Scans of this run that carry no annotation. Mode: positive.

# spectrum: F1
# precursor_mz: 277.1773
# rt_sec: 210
|| mz || Int. ||
|| 95.038 || 46 ||
|| 101.027 || 36 ||
|| 107.055 || 30 ||
|| 129.069 || 39 ||
|| 153.054 || 30 ||
|| 159.121 || 127 ||
|| 161.055 || 31 ||
|| 161.100 || 38 ||
|| 166.052 || 217 ||
|| 178.048 || 286 ||
|| 187.119 || 35 ||
|| 192.068 || 36 ||
|| 203.099 || 52 ||
|| 231.161 || 33 ||
|| 234.112 || 189 ||
|| 259.161 || 35 ||
|| 275.144 || 39 ||
|| 277.177 || 999 ||

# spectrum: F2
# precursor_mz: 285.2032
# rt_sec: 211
|| mz || Int. ||
|| 123.119 || 106 ||
|| 143.086 || 62 ||
|| 143.997 || 34 ||
|| 145.050 || 75 ||
|| 145.104 || 53 ||
|| 159.111 || 50 ||
|| 169.104 || 37 ||
|| 173.132 || 46 ||
|| 181.041 || 36 ||
|| 184.094 || 37 ||
|| 184.117 || 33 ||
|| 185.127 || 40 ||
|| 193.091 || 33 ||
|| 197.131 || 41 ||
|| 202.105 || 155 ||
|| 255.172 || 36 ||
|| 267.186 || 40 ||
|| 285.201 || 999 ||

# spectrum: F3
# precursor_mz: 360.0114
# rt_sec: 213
|| mz || Int. ||
|| 177.088 || 34 ||
|| 201.116 || 46 ||
|| 209.099 || 50 ||
|| 209.131 || 39 ||
|| 216.122 || 38 ||
|| 217.087 || 218 ||
|| 218.143 || 39 ||
|| 224.117 || 82 ||
|| 230.094 || 87 ||
|| 251.144 || 211 ||
|| 255.139 || 64 ||
|| 258.167 || 154 ||
|| 269.118 || 35 ||
|| 269.152 || 39 ||
|| 279.139 || 40 ||
|| 297.148 || 999 ||
|| 298.152 || 131 ||
|| 343.157 || 216 ||

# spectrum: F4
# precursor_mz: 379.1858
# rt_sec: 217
|| mz || Int. ||
|| 121.103 || 41 ||
|| 122.103 || 40 ||
|| 147.081 || 50 ||
|| 159.117 || 46 ||
|| 166.053 || 160 ||
|| 177.092 || 44 ||
|| 178.051 || 165 ||
|| 204.071 || 40 ||
|| 207.111 || 47 ||
|| 209.138 || 38 ||
|| 220.059 || 92 ||
|| 220.096 || 999 ||
|| 221.099 || 193 ||
|| 222.073 || 37 ||
|| 234.113 || 250 ||
|| 235.110 || 55 ||
|| 258.073 || 40 ||
|| 377.195 || 57 ||

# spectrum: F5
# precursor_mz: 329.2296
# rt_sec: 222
|| mz || Int. ||
|| 105.069 || 68 ||
|| 119.083 || 65 ||
|| 126.134 || 47 ||
|| 128.992 || 40 ||
|| 145.050 || 49 ||
|| 159.119 || 50 ||
|| 172.099 || 115 ||
|| 191.152 || 64 ||
|| 201.091 || 57 ||
|| 202.106 || 60 ||
|| 250.121 || 41 ||
|| 255.095 || 53 ||
|| 256.216 || 43 ||
|| 267.140 || 51 ||
|| 270.063 || 44 ||
|| 285.191 || 47 ||
|| 292.218 || 61 ||
|| 329.228 || 999 ||

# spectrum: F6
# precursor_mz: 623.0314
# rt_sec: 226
|| mz || Int. ||
|| 269.937 || 47 ||
|| 287.947 || 47 ||
|| 289.944 || 72 ||
|| 331.953 || 135 ||
|| 351.960 || 96 ||
|| 353.956 || 48 ||
|| 393.971 || 240 ||
|| 413.977 || 161 ||
|| 415.972 || 145 ||
|| 455.987 || 234 ||
|| 457.984 || 76 ||
|| 475.993 || 245 ||
|| 477.990 || 415 ||
|| 540.006 || 999 ||
|| 541.009 || 116 ||
|| 558.018 || 327 ||
|| 559.020 || 49 ||
|| 623.034 || 903 ||

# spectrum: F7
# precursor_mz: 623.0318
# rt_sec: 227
|| mz || Int. ||
|| 269.938 || 53 ||
|| 289.943 || 78 ||
|| 290.927 || 50 ||
|| 331.953 || 114 ||
|| 351.960 || 89 ||
|| 353.954 || 47 ||
|| 393.970 || 233 ||
|| 413.976 || 154 ||
|| 415.973 || 143 ||
|| 455.987 || 219 ||
|| 457.983 || 55 ||
|| 475.993 || 237 ||
|| 477.989 || 396 ||
|| 540.005 || 999 ||
|| 541.008 || 115 ||
|| 558.015 || 311 ||
|| 559.017 || 47 ||
|| 623.031 || 878 ||

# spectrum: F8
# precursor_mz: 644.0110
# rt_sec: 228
|| mz || Int. ||
|| 114.129 || 999 ||
|| 120.080 || 110 ||
|| 191.071 || 93 ||
|| 210.148 || 200 ||
|| 213.126 || 140 ||
|| 261.194 || 183 ||
|| 289.189 || 634 ||
|| 315.169 || 91 ||
|| 391.209 || 112 ||
|| 402.276 || 546 ||
|| 403.164 || 126 ||
|| 403.282 || 160 ||
|| 419.183 || 92 ||
|| 515.358 || 545 ||
|| 516.375 || 155 ||
|| 602.022 || 419 ||
|| 603.039 || 117 ||
|| 644.018 || 393 ||

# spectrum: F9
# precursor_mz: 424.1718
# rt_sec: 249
|| mz || Int. ||
|| 107.089 || 66 ||
|| 135.079 || 79 ||
|| 156.094 || 59 ||
|| 173.101 || 59 ||
|| 183.073 || 58 ||
|| 190.059 || 66 ||
|| 191.018 || 57 ||
|| 202.109 || 133 ||
|| 239.094 || 60 ||
|| 241.133 || 63 ||
|| 243.207 || 68 ||
|| 266.084 || 82 ||
|| 274.183 || 58 ||
|| 283.182 || 76 ||
|| 313.208 || 57 ||
|| 331.212 || 66 ||
|| 363.212 || 61 ||
|| 424.171 || 999 ||

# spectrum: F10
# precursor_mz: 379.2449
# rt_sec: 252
|| mz || Int. ||
|| 119.077 || 102 ||
|| 144.085 || 92 ||
|| 145.097 || 116 ||
|| 157.105 || 88 ||
|| 161.058 || 73 ||
|| 173.064 || 71 ||
|| 173.132 || 88 ||
|| 175.114 || 128 ||
|| 181.122 || 75 ||
|| 184.073 || 83 ||
|| 191.143 || 71 ||
|| 220.091 || 215 ||
|| 254.963 || 84 ||
|| 255.060 || 105 ||
|| 311.116 || 78 ||
|| 331.156 || 101 ||
|| 377.236 || 223 ||
|| 379.245 || 999 ||

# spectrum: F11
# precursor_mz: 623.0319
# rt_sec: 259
|| mz || Int. ||
|| 269.938 || 49 ||
|| 289.941 || 68 ||
|| 291.939 || 48 ||
|| 331.953 || 132 ||
|| 351.960 || 94 ||
|| 353.953 || 47 ||
|| 393.970 || 241 ||
|| 395.964 || 47 ||
|| 413.976 || 154 ||
|| 415.971 || 152 ||
|| 455.986 || 232 ||
|| 457.982 || 76 ||
|| 475.993 || 238 ||
|| 477.988 || 405 ||
|| 540.005 || 999 ||
|| 541.008 || 127 ||
|| 558.016 || 345 ||
|| 623.031 || 903 ||

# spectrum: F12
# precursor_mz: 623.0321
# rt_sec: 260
|| mz || Int. ||
|| 289.944 || 77 ||
|| 331.954 || 111 ||
|| 333.951 || 46 ||
|| 351.960 || 101 ||
|| 353.956 || 49 ||
|| 393.971 || 211 ||
|| 413.977 || 148 ||
|| 415.973 || 138 ||
|| 455.987 || 205 ||
|| 457.983 || 57 ||
|| 475.994 || 259 ||
|| 477.990 || 418 ||
|| 478.992 || 53 ||
|| 540.007 || 988 ||
|| 541.008 || 121 ||
|| 558.017 || 360 ||
|| 559.019 || 51 ||
|| 623.033 || 999 ||

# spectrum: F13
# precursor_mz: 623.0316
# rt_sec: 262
|| mz || Int. ||
|| 287.946 || 48 ||
|| 289.943 || 69 ||
|| 291.937 || 43 ||
|| 331.953 || 121 ||
|| 351.960 || 70 ||
|| 353.954 || 43 ||
|| 393.970 || 218 ||
|| 413.977 || 153 ||
|| 415.971 || 124 ||
|| 455.986 || 188 ||
|| 457.984 || 60 ||
|| 475.993 || 218 ||
|| 477.989 || 362 ||
|| 478.988 || 57 ||
|| 540.006 || 999 ||
|| 541.010 || 114 ||
|| 558.017 || 321 ||
|| 623.032 || 978 ||

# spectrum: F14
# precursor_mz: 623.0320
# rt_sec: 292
|| mz || Int. ||
|| 287.947 || 47 ||
|| 289.942 || 62 ||
|| 331.952 || 119 ||
|| 351.959 || 75 ||
|| 353.957 || 53 ||
|| 373.963 || 47 ||
|| 393.970 || 245 ||
|| 413.975 || 154 ||
|| 415.973 || 146 ||
|| 455.986 || 199 ||
|| 457.983 || 74 ||
|| 475.994 || 238 ||
|| 477.989 || 412 ||
|| 478.986 || 47 ||
|| 540.005 || 999 ||
|| 541.007 || 116 ||
|| 558.016 || 318 ||
|| 623.032 || 902 ||

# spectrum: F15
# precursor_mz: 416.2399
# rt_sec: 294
|| mz || Int. ||
|| 95.088 || 63 ||
|| 106.078 || 41 ||
|| 107.090 || 66 ||
|| 109.064 || 54 ||
|| 109.103 || 60 ||
|| 149.099 || 43 ||
|| 157.104 || 59 ||
|| 161.103 || 51 ||
|| 161.135 || 47 ||
|| 165.048 || 40 ||
|| 175.143 || 42 ||
|| 202.134 || 72 ||
|| 211.150 || 52 ||
|| 229.159 || 47 ||
|| 247.177 || 50 ||
|| 287.194 || 40 ||
|| 398.231 || 47 ||
|| 416.238 || 999 ||

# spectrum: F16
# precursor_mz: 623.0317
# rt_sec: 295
|| mz || Int. ||
|| 287.950 || 42 ||
|| 289.943 || 66 ||
|| 331.953 || 85 ||
|| 351.959 || 71 ||
|| 353.955 || 47 ||
|| 373.963 || 42 ||
|| 393.969 || 204 ||
|| 413.977 || 121 ||
|| 415.972 || 136 ||
|| 455.987 || 189 ||
|| 457.982 || 58 ||
|| 475.994 || 240 ||
|| 477.987 || 365 ||
|| 478.988 || 46 ||
|| 540.006 || 929 ||
|| 541.008 || 100 ||
|| 558.016 || 263 ||
|| 623.031 || 999 ||

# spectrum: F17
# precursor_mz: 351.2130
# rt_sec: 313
|| mz || Int. ||
|| 145.101 || 57 ||
|| 163.030 || 59 ||
|| 165.111 || 50 ||
|| 177.130 || 49 ||
|| 181.106 || 48 ||
|| 201.161 || 64 ||
|| 205.028 || 60 ||
|| 207.100 || 138 ||
|| 208.106 || 70 ||
|| 211.094 || 248 ||
|| 228.129 || 64 ||
|| 276.233 || 61 ||
|| 277.176 || 47 ||
|| 283.124 || 47 ||
|| 285.229 || 56 ||
|| 314.135 || 52 ||
|| 332.938 || 84 ||
|| 351.214 || 999 ||

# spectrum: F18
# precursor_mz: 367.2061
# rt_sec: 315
|| mz || Int. ||
|| 123.121 || 37 ||
|| 138.129 || 36 ||
|| 151.104 || 39 ||
|| 155.088 || 51 ||
|| 161.010 || 42 ||
|| 176.986 || 34 ||
|| 195.102 || 79 ||
|| 202.109 || 38 ||
|| 207.100 || 999 ||
|| 208.104 || 55 ||
|| 208.126 || 52 ||
|| 221.116 || 93 ||
|| 224.130 || 84 ||
|| 243.074 || 34 ||
|| 255.174 || 37 ||
|| 294.174 || 45 ||
|| 333.197 || 167 ||
|| 349.207 || 34 ||

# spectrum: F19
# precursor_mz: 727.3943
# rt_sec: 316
|| mz || Int. ||
|| 199.064 || 109 ||
|| 211.063 || 258 ||
|| 215.059 || 104 ||
|| 217.075 || 200 ||
|| 229.075 || 625 ||
|| 231.090 || 197 ||
|| 233.068 || 144 ||
|| 245.071 || 105 ||
|| 247.086 || 999 ||
|| 253.074 || 110 ||
|| 255.091 || 205 ||
|| 257.068 || 100 ||
|| 259.086 || 423 ||
|| 271.085 || 275 ||
|| 273.100 || 364 ||
|| 275.079 || 104 ||
|| 283.085 || 196 ||
|| 383.177 || 102 ||

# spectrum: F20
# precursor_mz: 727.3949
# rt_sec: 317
|| mz || Int. ||
|| 189.044 || 120 ||
|| 199.065 || 128 ||
|| 211.063 || 148 ||
|| 217.074 || 207 ||
|| 229.075 || 566 ||
|| 231.089 || 199 ||
|| 233.068 || 183 ||
|| 241.074 || 134 ||
|| 245.069 || 115 ||
|| 247.085 || 999 ||
|| 255.091 || 306 ||
|| 257.068 || 153 ||
|| 257.106 || 131 ||
|| 259.085 || 423 ||
|| 271.087 || 224 ||
|| 273.101 || 334 ||
|| 283.084 || 201 ||
|| 383.181 || 115 ||

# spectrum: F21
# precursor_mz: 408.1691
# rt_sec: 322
|| mz || Int. ||
|| 121.029 || 277 ||
|| 122.034 || 58 ||
|| 149.060 || 999 ||
|| 150.064 || 84 ||
|| 167.070 || 101 ||
|| 195.103 || 47 ||
|| 217.084 || 193 ||
|| 223.030 || 32 ||
|| 235.094 || 68 ||
|| 241.036 || 52 ||
|| 259.049 || 387 ||
|| 260.048 || 33 ||
|| 269.070 || 39 ||
|| 287.081 || 178 ||
|| 297.099 || 72 ||
|| 315.110 || 381 ||
|| 316.115 || 46 ||

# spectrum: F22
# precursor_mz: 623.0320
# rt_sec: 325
|| mz || Int. ||
|| 269.938 || 46 ||
|| 289.943 || 77 ||
|| 331.953 || 118 ||
|| 333.950 || 45 ||
|| 351.960 || 91 ||
|| 353.955 || 48 ||
|| 393.969 || 222 ||
|| 395.965 || 45 ||
|| 413.976 || 170 ||
|| 415.973 || 134 ||
|| 455.988 || 188 ||
|| 457.984 || 72 ||
|| 475.993 || 227 ||
|| 477.989 || 422 ||
|| 540.006 || 999 ||
|| 541.009 || 130 ||
|| 558.018 || 331 ||
|| 623.032 || 951 ||

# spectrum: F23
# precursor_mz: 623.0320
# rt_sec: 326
|| mz || Int. ||
|| 289.942 || 73 ||
|| 291.941 || 42 ||
|| 329.959 || 41 ||
|| 331.955 || 99 ||
|| 351.960 || 87 ||
|| 353.956 || 42 ||
|| 373.965 || 43 ||
|| 393.970 || 207 ||
|| 413.976 || 127 ||
|| 415.971 || 155 ||
|| 455.987 || 173 ||
|| 457.981 || 60 ||
|| 475.993 || 188 ||
|| 477.989 || 359 ||
|| 540.005 || 999 ||
|| 541.010 || 110 ||
|| 558.016 || 319 ||
|| 623.032 || 841 ||

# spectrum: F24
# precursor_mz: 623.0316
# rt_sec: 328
|| mz || Int. ||
|| 287.946 || 44 ||
|| 289.941 || 61 ||
|| 329.957 || 52 ||
|| 331.953 || 133 ||
|| 351.961 || 74 ||
|| 393.969 || 221 ||
|| 395.965 || 45 ||
|| 413.976 || 169 ||
|| 415.972 || 146 ||
|| 455.988 || 194 ||
|| 457.981 || 68 ||
|| 475.992 || 193 ||
|| 477.989 || 348 ||
|| 478.984 || 51 ||
|| 540.005 || 962 ||
|| 541.009 || 116 ||
|| 558.017 || 302 ||
|| 623.032 || 999 ||

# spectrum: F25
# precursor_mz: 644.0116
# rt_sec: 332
|| mz || Int. ||
|| 143.105 || 64 ||
|| 151.115 || 112 ||
|| 211.161 || 66 ||
|| 252.119 || 84 ||
|| 291.192 || 149 ||
|| 300.286 || 124 ||
|| 318.300 || 224 ||
|| 320.219 || 94 ||
|| 325.162 || 72 ||
|| 331.190 || 999 ||
|| 332.188 || 339 ||
|| 333.164 || 109 ||
|| 333.206 || 432 ||
|| 334.206 || 133 ||
|| 335.216 || 917 ||
|| 336.225 || 80 ||
|| 338.184 || 65 ||
|| 644.007 || 186 ||

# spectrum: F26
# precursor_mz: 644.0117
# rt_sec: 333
|| mz || Int. ||
|| 105.073 || 65 ||
|| 150.098 || 84 ||
|| 158.116 || 60 ||
|| 163.108 || 154 ||
|| 179.099 || 65 ||
|| 279.201 || 82 ||
|| 279.237 || 125 ||
|| 282.274 || 61 ||
|| 300.297 || 107 ||
|| 306.182 || 63 ||
|| 318.299 || 90 ||
|| 331.188 || 999 ||
|| 332.191 || 341 ||
|| 333.204 || 282 ||
|| 334.205 || 108 ||
|| 335.223 || 493 ||
|| 602.023 || 133 ||
|| 641.376 || 109 ||

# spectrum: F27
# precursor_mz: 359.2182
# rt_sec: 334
|| mz || Int. ||
|| 123.122 || 42 ||
|| 188.127 || 49 ||
|| 202.108 || 75 ||
|| 235.175 || 42 ||
|| 270.710 || 47 ||
|| 283.053 || 45 ||
|| 301.070 || 116 ||
|| 313.078 || 47 ||
|| 315.084 || 94 ||
|| 326.068 || 145 ||
|| 327.083 || 43 ||
|| 329.065 || 999 ||
|| 330.069 || 211 ||
|| 337.197 || 50 ||
|| 343.074 || 70 ||
|| 344.089 || 225 ||
|| 357.221 || 45 ||
|| 359.220 || 63 ||

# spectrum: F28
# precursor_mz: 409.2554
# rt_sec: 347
|| mz || Int. ||
|| 113.023 || 80 ||
|| 156.041 || 81 ||
|| 159.122 || 82 ||
|| 169.049 || 581 ||
|| 170.052 || 208 ||
|| 183.059 || 158 ||
|| 211.097 || 75 ||
|| 217.083 || 81 ||
|| 225.112 || 169 ||
|| 226.112 || 87 ||
|| 280.164 || 502 ||
|| 281.135 || 342 ||
|| 281.171 || 105 ||
|| 321.167 || 999 ||
|| 322.165 || 126 ||
|| 323.168 || 98 ||
|| 386.200 || 84 ||
|| 397.223 || 90 ||

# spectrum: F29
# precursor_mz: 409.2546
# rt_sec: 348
|| mz || Int. ||
|| 97.027 || 54 ||
|| 107.087 || 31 ||
|| 147.120 || 35 ||
|| 156.041 || 74 ||
|| 169.048 || 402 ||
|| 211.094 || 86 ||
|| 223.128 || 55 ||
|| 225.108 || 91 ||
|| 238.171 || 39 ||
|| 269.141 || 33 ||
|| 275.109 || 32 ||
|| 280.166 || 68 ||
|| 281.135 || 999 ||
|| 282.139 || 119 ||
|| 283.137 || 35 ||
|| 294.249 || 35 ||
|| 321.164 || 102 ||
|| 409.251 || 42 ||

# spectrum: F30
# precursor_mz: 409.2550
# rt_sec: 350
|| mz || Int. ||
|| 131.092 || 57 ||
|| 133.106 || 69 ||
|| 157.106 || 50 ||
|| 159.119 || 57 ||
|| 161.134 || 89 ||
|| 167.022 || 43 ||
|| 169.044 || 66 ||
|| 173.100 || 46 ||
|| 202.106 || 45 ||
|| 275.116 || 66 ||
|| 277.142 || 56 ||
|| 281.132 || 276 ||
|| 321.168 || 999 ||
|| 322.173 || 173 ||
|| 323.171 || 83 ||
|| 327.197 || 43 ||
|| 367.173 || 75 ||
|| 409.256 || 198 ||

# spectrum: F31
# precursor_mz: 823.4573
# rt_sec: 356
|| mz || Int. ||
|| 128.071 || 105 ||
|| 207.102 || 66 ||
|| 247.144 || 42 ||
|| 256.125 || 153 ||
|| 257.113 || 992 ||
|| 258.117 || 125 ||
|| 270.149 || 93 ||
|| 284.165 || 193 ||
|| 342.201 || 186 ||
|| 369.210 || 340 ||
|| 370.196 || 999 ||
|| 371.197 || 78 ||
|| 372.203 || 57 ||
|| 384.207 || 44 ||
|| 454.268 || 99 ||
|| 455.246 || 380 ||
|| 456.248 || 202 ||
|| 529.278 || 53 ||

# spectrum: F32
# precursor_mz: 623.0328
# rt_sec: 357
|| mz || Int. ||
|| 211.144 || 81 ||
|| 287.947 || 52 ||
|| 289.943 || 65 ||
|| 324.227 || 72 ||
|| 331.954 || 116 ||
|| 351.960 || 89 ||
|| 393.970 || 233 ||
|| 413.977 || 137 ||
|| 415.972 || 169 ||
|| 455.987 || 197 ||
|| 457.984 || 55 ||
|| 475.993 || 211 ||
|| 477.988 || 386 ||
|| 478.988 || 51 ||
|| 540.006 || 999 ||
|| 541.010 || 119 ||
|| 558.016 || 310 ||
|| 623.032 || 990 ||

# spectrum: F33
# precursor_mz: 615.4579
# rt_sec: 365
|| mz || Int. ||
|| 301.213 || 126 ||
|| 319.223 || 999 ||
|| 320.227 || 198 ||
|| 321.233 || 42 ||
|| 335.188 || 33 ||
|| 353.200 || 30 ||

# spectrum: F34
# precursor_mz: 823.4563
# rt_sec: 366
|| mz || Int. ||
|| 128.072 || 60 ||
|| 185.093 || 35 ||
|| 256.133 || 43 ||
|| 257.075 || 44 ||
|| 257.112 || 998 ||
|| 258.118 || 142 ||
|| 266.150 || 56 ||
|| 284.158 || 212 ||
|| 341.209 || 30 ||
|| 342.204 || 196 ||
|| 369.211 || 135 ||
|| 370.197 || 999 ||
|| 371.200 || 341 ||
|| 372.201 || 36 ||
|| 455.246 || 512 ||
|| 456.253 || 90 ||
|| 509.311 || 54 ||

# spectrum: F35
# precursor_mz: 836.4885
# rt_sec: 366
|| mz || Int. ||
|| 142.087 || 142 ||
|| 242.145 || 68 ||
|| 256.127 || 105 ||
|| 270.144 || 999 ||
|| 271.148 || 165 ||
|| 284.164 || 81 ||
|| 327.204 || 62 ||
|| 355.237 || 63 ||
|| 369.210 || 127 ||
|| 370.219 || 52 ||
|| 383.229 || 611 ||
|| 384.226 || 144 ||
|| 385.225 || 30 ||
|| 454.258 || 38 ||
|| 468.281 || 527 ||
|| 469.279 || 92 ||
|| 776.520 || 31 ||

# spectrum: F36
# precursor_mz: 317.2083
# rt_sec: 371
|| mz || Int. ||
|| 95.087 || 92 ||
|| 109.105 || 107 ||
|| 119.085 || 82 ||
|| 145.106 || 93 ||
|| 147.118 || 98 ||
|| 155.084 || 60 ||
|| 159.078 || 61 ||
|| 159.119 || 61 ||
|| 162.136 || 59 ||
|| 173.129 || 73 ||
|| 183.119 || 82 ||
|| 197.134 || 149 ||
|| 215.183 || 83 ||
|| 243.210 || 99 ||
|| 254.193 || 62 ||
|| 273.219 || 73 ||
|| 275.202 || 59 ||
|| 317.208 || 999 ||

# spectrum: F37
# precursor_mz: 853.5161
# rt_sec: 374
|| mz || Int. ||
|| 256.129 || 198 ||
|| 296.197 || 255 ||
|| 355.197 || 428 ||
|| 381.249 || 347 ||
|| 440.250 || 823 ||
|| 441.253 || 202 ||
|| 442.264 || 166 ||
|| 509.309 || 209 ||
|| 568.307 || 139 ||
|| 612.408 || 999 ||
|| 613.410 || 385 ||
|| 653.362 || 575 ||
|| 654.365 || 209 ||
|| 655.369 || 100 ||
|| 666.419 || 126 ||
|| 724.398 || 226 ||
|| 809.452 || 323 ||
|| 810.455 || 130 ||

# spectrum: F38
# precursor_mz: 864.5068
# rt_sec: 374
|| mz || Int. ||
|| 184.074 || 145 ||
|| 256.129 || 170 ||
|| 296.196 || 223 ||
|| 355.197 || 352 ||
|| 356.197 || 82 ||
|| 381.249 || 88 ||
|| 440.250 || 586 ||
|| 441.255 || 127 ||
|| 568.309 || 137 ||
|| 612.406 || 135 ||
|| 613.411 || 66 ||
|| 634.390 || 999 ||
|| 635.391 || 308 ||
|| 653.360 || 353 ||
|| 654.365 || 139 ||
|| 724.400 || 171 ||
|| 809.453 || 200 ||
|| 810.449 || 122 ||

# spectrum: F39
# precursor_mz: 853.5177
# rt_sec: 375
|| mz || Int. ||
|| 256.128 || 273 ||
|| 296.196 || 249 ||
|| 355.197 || 556 ||
|| 356.202 || 115 ||
|| 381.250 || 340 ||
|| 440.250 || 865 ||
|| 441.252 || 201 ||
|| 442.263 || 193 ||
|| 509.308 || 230 ||
|| 568.308 || 155 ||
|| 612.408 || 999 ||
|| 613.411 || 356 ||
|| 653.362 || 592 ||
|| 654.367 || 212 ||
|| 655.369 || 107 ||
|| 724.400 || 218 ||
|| 809.455 || 273 ||
|| 810.457 || 120 ||

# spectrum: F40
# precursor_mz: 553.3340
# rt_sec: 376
|| mz || Int. ||
|| 101.072 || 220 ||
|| 114.057 || 39 ||
|| 128.071 || 131 ||
|| 173.068 || 43 ||
|| 178.129 || 44 ||
|| 228.136 || 41 ||
|| 241.113 || 33 ||
|| 242.155 || 89 ||
|| 256.132 || 999 ||
|| 256.305 || 131 ||
|| 257.134 || 173 ||
|| 260.167 || 47 ||
|| 317.215 || 45 ||
|| 341.207 || 40 ||
|| 369.207 || 102 ||
|| 369.241 || 48 ||
|| 370.224 || 72 ||
|| 550.641 || 45 ||

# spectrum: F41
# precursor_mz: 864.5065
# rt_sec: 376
|| mz || Int. ||
|| 184.075 || 999 ||
|| 228.134 || 93 ||
|| 256.128 || 257 ||
|| 296.195 || 216 ||
|| 355.196 || 501 ||
|| 440.250 || 430 ||
|| 441.252 || 144 ||
|| 442.261 || 90 ||
|| 454.262 || 164 ||
|| 568.302 || 81 ||
|| 612.401 || 163 ||
|| 627.433 || 84 ||
|| 634.391 || 603 ||
|| 635.387 || 245 ||
|| 653.354 || 147 ||
|| 654.372 || 103 ||
|| 809.464 || 141 ||
|| 844.524 || 79 ||

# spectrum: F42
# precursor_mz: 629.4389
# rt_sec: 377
|| mz || Int. ||
|| 207.100 || 32 ||
|| 296.198 || 30 ||
|| 317.207 || 999 ||
|| 318.214 || 202 ||
|| 319.215 || 44 ||
|| 333.172 || 49 ||
|| 335.222 || 31 ||
|| 351.180 || 89 ||
|| 352.179 || 39 ||
|| 369.198 || 105 ||

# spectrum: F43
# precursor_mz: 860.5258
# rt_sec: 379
|| mz || Int. ||
|| 256.129 || 195 ||
|| 296.197 || 174 ||
|| 355.197 || 456 ||
|| 381.249 || 333 ||
|| 440.250 || 950 ||
|| 441.252 || 255 ||
|| 442.264 || 208 ||
|| 509.308 || 163 ||
|| 568.310 || 167 ||
|| 612.408 || 999 ||
|| 613.411 || 384 ||
|| 666.418 || 129 ||
|| 667.377 || 675 ||
|| 668.380 || 264 ||
|| 669.391 || 109 ||
|| 738.417 || 215 ||
|| 823.467 || 280 ||
|| 824.476 || 116 ||

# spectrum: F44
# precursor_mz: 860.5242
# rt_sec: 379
|| mz || Int. ||
|| 256.128 || 250 ||
|| 296.196 || 225 ||
|| 355.197 || 571 ||
|| 381.249 || 351 ||
|| 440.249 || 999 ||
|| 441.253 || 224 ||
|| 442.264 || 234 ||
|| 509.308 || 209 ||
|| 568.308 || 181 ||
|| 612.407 || 948 ||
|| 613.411 || 314 ||
|| 666.418 || 127 ||
|| 667.378 || 710 ||
|| 668.380 || 225 ||
|| 669.389 || 118 ||
|| 738.414 || 223 ||
|| 823.468 || 231 ||
|| 824.471 || 114 ||

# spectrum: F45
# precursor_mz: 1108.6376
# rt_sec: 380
|| mz || Int. ||
|| 256.128 || 98 ||
|| 355.198 || 395 ||
|| 384.223 || 64 ||
|| 440.250 || 999 ||
|| 441.253 || 170 ||
|| 568.307 || 223 ||
|| 569.310 || 81 ||
|| 667.379 || 765 ||
|| 668.382 || 265 ||
|| 669.389 || 101 ||
|| 682.637 || 70 ||
|| 683.642 || 105 ||
|| 738.419 || 273 ||
|| 739.424 || 117 ||
|| 823.470 || 319 ||
|| 824.469 || 131 ||
|| 825.470 || 69 ||
|| 1108.639 || 105 ||

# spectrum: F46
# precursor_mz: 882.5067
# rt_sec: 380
|| mz || Int. ||
|| 184.073 || 999 ||
|| 185.077 || 97 ||
|| 186.079 || 37 ||
|| 355.199 || 49 ||
|| 440.248 || 60 ||
|| 634.390 || 76 ||
|| 635.397 || 35 ||
|| 667.377 || 34 ||
|| 879.512 || 41 ||
|| 880.007 || 32 ||
|| 880.493 || 32 ||
|| 882.511 || 274 ||

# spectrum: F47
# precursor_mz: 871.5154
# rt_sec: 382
|| mz || Int. ||
|| 256.131 || 214 ||
|| 296.196 || 203 ||
|| 355.196 || 420 ||
|| 440.252 || 545 ||
|| 441.252 || 163 ||
|| 454.263 || 201 ||
|| 531.291 || 139 ||
|| 568.311 || 100 ||
|| 634.388 || 347 ||
|| 635.390 || 135 ||
|| 648.406 || 999 ||
|| 649.412 || 425 ||
|| 650.412 || 92 ||
|| 653.361 || 401 ||
|| 654.365 || 148 ||
|| 724.399 || 163 ||
|| 809.448 || 261 ||
|| 810.459 || 117 ||

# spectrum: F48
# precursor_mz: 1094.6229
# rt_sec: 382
|| mz || Int. ||
|| 256.130 || 158 ||
|| 355.196 || 457 ||
|| 356.197 || 67 ||
|| 370.207 || 68 ||
|| 440.249 || 999 ||
|| 441.251 || 250 ||
|| 568.307 || 148 ||
|| 653.361 || 621 ||
|| 654.365 || 212 ||
|| 655.367 || 58 ||
|| 724.398 || 302 ||
|| 725.399 || 190 ||
|| 726.405 || 58 ||
|| 809.454 || 382 ||
|| 810.454 || 169 ||
|| 896.484 || 82 ||
|| 991.575 || 57 ||
|| 1094.633 || 80 ||

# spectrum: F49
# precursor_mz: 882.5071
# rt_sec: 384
|| mz || Int. ||
|| 147.083 || 92 ||
|| 184.074 || 999 ||
|| 185.080 || 317 ||
|| 186.079 || 83 ||
|| 235.129 || 84 ||
|| 296.198 || 88 ||
|| 355.197 || 132 ||
|| 359.223 || 80 ||
|| 381.251 || 108 ||
|| 440.249 || 90 ||
|| 454.265 || 151 ||
|| 531.288 || 84 ||
|| 648.405 || 259 ||
|| 649.401 || 194 ||
|| 650.418 || 83 ||
|| 826.469 || 77 ||
|| 878.536 || 108 ||
|| 882.501 || 149 ||

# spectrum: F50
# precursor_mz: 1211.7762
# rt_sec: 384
|| mz || Int. ||
|| 126.035 || 30 ||
|| 157.135 || 34 ||
|| 195.100 || 38 ||
|| 249.138 || 31 ||
|| 271.153 || 31 ||
|| 295.178 || 35 ||
|| 320.203 || 31 ||
|| 337.246 || 36 ||
|| 363.161 || 32 ||
|| 367.155 || 29 ||
|| 370.140 || 31 ||
|| 370.210 || 69 ||
|| 385.173 || 33 ||
|| 437.197 || 32 ||
|| 533.262 || 30 ||
|| 622.022 || 45 ||
|| 704.401 || 48 ||
|| 1211.777 || 999 ||

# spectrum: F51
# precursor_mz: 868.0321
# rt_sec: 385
|| mz || Int. ||
|| 256.129 || 235 ||
|| 296.196 || 181 ||
|| 355.197 || 520 ||
|| 356.201 || 119 ||
|| 381.248 || 334 ||
|| 440.250 || 987 ||
|| 441.253 || 240 ||
|| 442.262 || 208 ||
|| 509.307 || 192 ||
|| 568.309 || 191 ||
|| 626.423 || 999 ||
|| 627.426 || 382 ||
|| 666.418 || 126 ||
|| 667.378 || 659 ||
|| 668.381 || 235 ||
|| 738.412 || 223 ||
|| 823.469 || 256 ||
|| 824.471 || 170 ||

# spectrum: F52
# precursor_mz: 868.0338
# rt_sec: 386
|| mz || Int. ||
|| 256.129 || 216 ||
|| 296.196 || 203 ||
|| 355.197 || 545 ||
|| 356.199 || 121 ||
|| 381.249 || 332 ||
|| 440.250 || 937 ||
|| 441.253 || 240 ||
|| 442.263 || 227 ||
|| 509.307 || 198 ||
|| 568.308 || 180 ||
|| 626.423 || 999 ||
|| 627.425 || 392 ||
|| 667.378 || 751 ||
|| 668.380 || 294 ||
|| 669.387 || 121 ||
|| 738.416 || 241 ||
|| 823.468 || 281 ||
|| 824.470 || 140 ||

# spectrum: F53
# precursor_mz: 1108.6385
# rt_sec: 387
|| mz || Int. ||
|| 256.129 || 113 ||
|| 313.188 || 55 ||
|| 355.198 || 356 ||
|| 356.197 || 82 ||
|| 440.249 || 999 ||
|| 441.254 || 274 ||
|| 454.267 || 70 ||
|| 568.310 || 198 ||
|| 569.314 || 64 ||
|| 667.378 || 991 ||
|| 668.380 || 341 ||
|| 669.383 || 79 ||
|| 738.417 || 380 ||
|| 739.420 || 158 ||
|| 823.467 || 374 ||
|| 824.471 || 185 ||
|| 910.497 || 71 ||
|| 1108.636 || 106 ||

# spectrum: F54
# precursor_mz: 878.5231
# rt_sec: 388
|| mz || Int. ||
|| 184.074 || 180 ||
|| 256.128 || 247 ||
|| 296.197 || 280 ||
|| 355.198 || 575 ||
|| 356.201 || 119 ||
|| 381.251 || 149 ||
|| 440.250 || 729 ||
|| 441.248 || 163 ||
|| 454.266 || 220 ||
|| 531.291 || 117 ||
|| 568.307 || 148 ||
|| 634.394 || 160 ||
|| 648.407 || 999 ||
|| 649.407 || 347 ||
|| 667.377 || 546 ||
|| 668.383 || 174 ||
|| 738.420 || 197 ||
|| 823.470 || 177 ||

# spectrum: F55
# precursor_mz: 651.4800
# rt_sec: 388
|| mz || Int. ||
|| 166.096 || 35 ||
|| 177.125 || 521 ||
|| 178.129 || 85 ||
|| 195.098 || 139 ||
|| 195.135 || 137 ||
|| 207.099 || 982 ||
|| 208.107 || 113 ||
|| 221.119 || 43 ||
|| 235.133 || 31 ||
|| 319.224 || 89 ||
|| 333.204 || 31 ||
|| 334.212 || 31 ||
|| 337.235 || 999 ||
|| 338.237 || 249 ||
|| 339.189 || 54 ||
|| 353.197 || 48 ||
|| 354.201 || 36 ||
|| 371.207 || 42 ||

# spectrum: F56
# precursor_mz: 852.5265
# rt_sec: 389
|| mz || Int. ||
|| 256.130 || 264 ||
|| 296.198 || 374 ||
|| 355.196 || 626 ||
|| 356.201 || 189 ||
|| 381.248 || 561 ||
|| 426.270 || 197 ||
|| 440.250 || 999 ||
|| 441.250 || 248 ||
|| 454.266 || 213 ||
|| 509.307 || 300 ||
|| 568.306 || 172 ||
|| 612.409 || 291 ||
|| 626.426 || 994 ||
|| 627.427 || 412 ||
|| 653.363 || 599 ||
|| 654.363 || 213 ||
|| 724.397 || 232 ||
|| 809.454 || 254 ||

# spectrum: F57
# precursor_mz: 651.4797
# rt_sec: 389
|| mz || Int. ||
|| 207.099 || 999 ||
|| 208.103 || 109 ||
|| 337.234 || 330 ||
|| 338.237 || 70 ||

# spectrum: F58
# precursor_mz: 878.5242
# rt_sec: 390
|| mz || Int. ||
|| 184.073 || 284 ||
|| 229.153 || 77 ||
|| 256.130 || 172 ||
|| 296.196 || 232 ||
|| 355.196 || 601 ||
|| 356.197 || 92 ||
|| 440.248 || 131 ||
|| 454.267 || 724 ||
|| 455.266 || 145 ||
|| 531.290 || 90 ||
|| 582.326 || 97 ||
|| 648.404 || 999 ||
|| 649.412 || 467 ||
|| 667.378 || 320 ||
|| 668.375 || 122 ||
|| 738.422 || 106 ||
|| 823.467 || 214 ||
|| 824.469 || 95 ||

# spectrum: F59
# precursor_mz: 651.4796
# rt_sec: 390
|| mz || Int. ||
|| 207.099 || 999 ||
|| 208.102 || 104 ||
|| 337.232 || 254 ||
|| 338.236 || 46 ||

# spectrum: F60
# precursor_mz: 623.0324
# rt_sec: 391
|| mz || Int. ||
|| 211.144 || 75 ||
|| 289.943 || 59 ||
|| 296.197 || 66 ||
|| 324.227 || 83 ||
|| 331.953 || 113 ||
|| 351.959 || 72 ||
|| 393.968 || 213 ||
|| 413.976 || 140 ||
|| 415.972 || 144 ||
|| 455.987 || 154 ||
|| 457.983 || 69 ||
|| 475.993 || 236 ||
|| 477.989 || 355 ||
|| 540.005 || 918 ||
|| 541.009 || 124 ||
|| 558.017 || 313 ||
|| 559.018 || 53 ||
|| 623.032 || 999 ||

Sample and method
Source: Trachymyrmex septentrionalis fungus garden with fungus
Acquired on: maXis
Strain: JKS1884
Material: fungus garden
Extract: dichloromethane-methanol 2:1
Method: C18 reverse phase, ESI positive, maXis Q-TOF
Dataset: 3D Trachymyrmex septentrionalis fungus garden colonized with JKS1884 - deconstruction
